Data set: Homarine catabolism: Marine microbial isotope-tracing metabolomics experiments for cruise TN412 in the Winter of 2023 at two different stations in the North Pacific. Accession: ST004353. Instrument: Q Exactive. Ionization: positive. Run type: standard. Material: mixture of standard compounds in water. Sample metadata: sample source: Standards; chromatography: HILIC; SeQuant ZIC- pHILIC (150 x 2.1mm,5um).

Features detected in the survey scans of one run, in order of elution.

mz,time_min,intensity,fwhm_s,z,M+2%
124.004,19.58,3.1e4,44,-,-
95.050,19.62,2.3e5,16,-,-
77.039,19.62,7.3e4,37,-,-
102.092,19.64,1.3e5,186,-,-
165.064,19.64,2.7e4,16,-,-
196.961,19.67,3.1e4,32,-,-
60.058,19.67,2.7e4,42,-,-
498.951,19.70,3.3e4,49,-,-
257.962,19.78,2.6e4,44,-,-
77.039,19.79,6.4e4,7,-,-
92.037,19.81,2.1e5,10,1,-
128.082,19.81,2.4e4,54,-,-
69.045,19.85,2.8e4,62,-,-
94.546,19.87,1.3e5,27,-,-
337.899,19.87,3.7e4,14,-,-
89.035,19.87,2.7e4,50,-,-
85.077,19.90,1.6e5,4,-,-
367.094,19.93,1.4e5,27,-,-
60.065,19.93,7.7e4,71,-,-
95.050,19.96,2.4e5,11,-,-
221.024,19.99,3.3e4,80,-,-
185.026,19.99,2.7e4,23,-,-
416.979,19.99,2.7e4,49,-,-
85.077,20.02,1.6e5,4,-,-
60.045,20.04,2.3e5,53,-,-
98.978,20.04,2.8e4,111,-,-
345.942,20.12,2.4e4,11,-,-
79.019,20.15,3.1e4,22,-,-
95.050,20.16,2.3e5,14,-,-
73.533,20.16,4.6e4,10,-,-
503.913,20.16,2.7e4,91,-,-
107.071,20.18,4.2e4,17,-,-
647.884,20.21,2.4e4,9,-,-
90.526,20.22,8.6e4,103,-,-
307.957,20.22,2.6e4,12,-,-
77.039,20.24,6.8e4,32,-,-
118.035,20.32,1.8e5,340,-,-
60.045,20.33,2.3e5,20,-,-
127.076,20.36,2.8e4,129,-,-
212.986,20.36,2.4e4,71,-,-
